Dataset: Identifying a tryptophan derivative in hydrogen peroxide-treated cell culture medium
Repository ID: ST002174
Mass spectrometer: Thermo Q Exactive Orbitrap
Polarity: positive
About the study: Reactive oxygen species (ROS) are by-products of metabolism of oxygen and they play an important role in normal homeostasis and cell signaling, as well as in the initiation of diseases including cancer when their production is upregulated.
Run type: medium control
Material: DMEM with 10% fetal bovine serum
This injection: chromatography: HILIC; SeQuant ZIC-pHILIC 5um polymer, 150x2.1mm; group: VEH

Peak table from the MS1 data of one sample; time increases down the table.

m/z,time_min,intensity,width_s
395.1082,11.91,3.1e5,13
250.1292,11.91,2.8e5,14
328.0522,11.91,1.8e5,14
106.0695,11.91,1.8e5,9
610.0941,11.91,1.6e5,15
716.1396,11.91,1.1e5,10
252.1359,11.91,9.4e4,14
417.0899,11.91,7.4e4,13
627.1206,11.91,7.3e4,15
138.0549,11.91,6.6e4,17
625.1134,11.91,6.6e4,17
327.0489,11.91,6.2e4,11
626.1176,11.91,6.2e4,14
211.9861,11.91,5.7e4,12
184.1113,11.91,5.7e4,8
124.0411,11.91,4.8e4,14
277.1272,11.91,4.2e4,30
130.0499,11.91,4.2e4,23
630.0691,11.91,4.1e4,8
249.1260,11.91,3.6e4,9
186.9362,11.91,2.8e4,12
185.0230,11.91,2.7e4,9
253.1392,11.94,2.8e5,14
204.0861,11.94,2.1e5,17
245.1124,11.94,1.8e5,14
251.1326,11.94,1.3e5,13
164.0907,11.94,6.6e4,59
111.0556,11.94,5.5e4,76
148.0731,11.94,5.3e4,28
312.0014,11.94,4.5e4,15
126.0220,11.94,3.7e4,8
333.0787,11.94,3.0e4,8
118.0384,11.96,3.5e5,4
210.0981,11.96,2.8e5,11
340.0269,11.96,2.8e5,32
234.0243,11.96,2.7e5,12
290.0194,11.96,2.1e5,14
628.1243,11.96,2.0e5,15
609.0908,11.96,1.7e5,15
608.0878,11.96,1.4e5,15
208.0915,11.96,7.9e4,11
248.1226,11.96,7.6e4,14
315.0578,11.96,6.1e4,14
114.0665,11.96,4.7e4,14
455.0747,11.96,4.1e4,12
534.2530,11.96,3.7e4,17
445.0595,11.96,3.7e4,8
617.1602,11.96,3.7e4,12
184.1058,11.96,3.5e4,8
425.0445,11.96,2.9e4,11
159.0762,11.98,1.3e5,11
150.0136,11.98,1.1e5,14
216.0139,11.98,9.6e4,12
185.1135,11.98,5.0e4,8
205.0814,11.98,4.6e4,13
147.9834,11.98,4.5e4,21
144.0653,11.98,3.5e4,22
113.0713,11.98,3.1e4,99
185.1648,11.98,2.9e4,12
186.1849,11.98,2.7e4,33
185.0309,12.00,7.4e4,11
260.0869,12.00,4.8e4,11
172.1524,12.00,4.4e4,20
112.0508,12.00,4.1e4,30
237.9956,12.00,3.5e4,13
631.0733,12.00,3.1e4,12
633.0798,12.03,8.9e4,15
618.1635,12.03,8.0e4,11
327.0682,12.03,5.0e4,11
125.0711,12.03,3.4e4,433
615.1533,12.03,3.1e4,8
96.0449,12.03,2.9e4,23
195.1222,12.03,2.8e4,201
274.0913,12.03,2.7e4,7
126.0663,12.03,2.6e4,55
292.1015,12.03,2.6e4,11
260.0522,12.05,3.2e5,9
286.1517,12.05,1.2e5,15
282.0342,12.05,6.9e4,9
190.1068,12.05,6.4e4,53
284.1449,12.05,5.0e4,13
93.0453,12.05,2.7e4,69
84.0450,12.05,2.7e4,26
358.1209,12.05,2.7e4,8
360.1489,12.07,1.6e5,14
102.1282,12.07,8.5e4,30
156.0410,12.07,6.5e4,19
139.0500,12.07,5.8e4,28
276.1181,12.07,4.8e4,11
401.1491,12.07,4.0e4,20
184.1148,12.07,3.9e4,8
144.9503,12.07,2.9e4,20
166.0263,12.07,2.8e4,9
98.9846,12.09,3.4e5,11
246.1553,12.09,2.4e5,14
165.0491,12.09,6.4e4,32
230.1856,12.09,4.4e4,13
381.0784,12.09,3.7e4,12
365.1044,12.12,3.2e5,14
171.0051,12.14,1.0e5,12
122.0814,12.14,9.5e4,67
192.9870,12.14,7.2e4,12
250.0926,12.14,7.1e4,22
214.9685,12.14,6.5e4,12
237.1168,12.14,5.6e4,12
400.1405,12.14,5.3e4,20
248.9818,12.14,4.6e4,11
298.0958,12.14,4.4e4,22
376.0524,12.14,3.7e4,12
191.0658,12.14,3.3e4,14
212.1513,12.16,8.5e4,18
136.0617,12.16,6.1e4,174
405.1574,12.16,6.0e4,15
188.0315,12.16,4.0e4,11
156.5925,12.16,3.3e4,15
270.9636,12.16,3.2e4,11
84.0814,12.16,2.9e4,29
240.1270,12.18,1.9e5,14
231.0969,12.18,1.8e5,14
238.1203,12.18,1.2e5,14
150.0340,12.18,9.2e4,15
235.1103,12.18,8.6e4,14
236.1136,12.18,7.8e4,15
600.2827,12.18,7.4e4,44
239.1236,12.18,4.0e4,11
260.0731,12.18,3.7e4,10
178.0586,12.18,3.2e4,23
281.0565,12.18,3.2e4,31
146.0269,12.21,1.6e5,12
276.1657,12.21,5.4e4,14
234.1069,12.21,3.0e4,12
174.0748,12.21,2.8e4,32
204.2260,12.21,2.6e4,30
263.1454,12.23,3.1e4,53
184.0254,12.26,8.4e4,8
218.0210,12.26,3.0e4,14
164.0846,12.28,1.5e5,26
74.0607,12.28,9.6e4,166
228.0365,12.28,8.3e4,32
72.0814,12.28,8.3e4,117
156.0416,12.28,5.8e4,12
139.0500,12.28,5.7e4,12
134.0811,12.28,5.7e4,12
215.2224,12.28,3.6e4,65
582.2721,12.28,3.4e4,47
308.1932,12.28,3.2e4,12
338.0849,12.28,3.0e4,11
214.0138,12.28,2.9e4,14
202.9212,12.28,2.8e4,52
156.1125,12.30,5.8e4,18
165.0498,12.30,5.0e4,12
120.9725,12.30,3.6e4,27
240.1085,12.30,3.3e4,18
203.2227,12.32,3.1e5,47
275.1704,12.32,8.8e4,12
146.1651,12.32,6.5e4,64
184.1160,12.32,4.9e4,7
248.1597,12.32,3.9e4,15
144.9275,12.32,3.3e4,40
184.0285,12.35,2.2e5,8
184.1192,12.35,2.0e5,27
280.1873,12.35,6.8e4,12
397.1831,12.35,3.5e4,25
304.0994,12.35,2.8e4,14
282.1175,12.37,3.9e4,12
196.0090,12.39,9.4e4,11
194.0024,12.39,2.8e4,12
253.0075,12.42,3.1e4,22
212.0388,12.44,7.4e4,30
128.9536,12.46,2.9e5,53
95.0609,12.46,1.6e5,773
406.1883,12.46,1.6e5,38
428.0359,12.46,1.2e5,33
124.0413,12.46,6.7e4,32
137.9839,12.46,5.9e4,55
122.0065,12.46,5.8e4,53
162.9288,12.46,3.6e4,52
97.0290,12.46,3.2e4,16
186.9437,12.46,2.8e4,39
327.0684,12.48,9.6e4,15
324.0583,12.48,3.7e4,14
194.1018,12.48,2.8e4,53
203.9551,12.53,2.8e4,51
338.0756,12.55,2.7e5,15
262.1503,12.55,1.8e5,15
245.0375,12.55,5.8e4,16
241.0304,12.55,5.1e4,15
325.0616,12.55,3.0e4,15
289.1610,12.57,3.3e4,15
212.1496,12.60,7.0e4,18
156.1112,12.60,4.3e4,19
249.0446,12.60,3.9e4,15
183.9365,12.60,3.6e4,7
160.0966,12.60,3.1e4,115
293.1744,12.60,3.0e4,15
250.0503,12.62,2.1e5,47
379.0368,12.62,2.1e5,14
243.0258,12.62,4.7e4,18
379.0247,12.62,4.5e4,11
395.0018,12.62,4.1e4,12
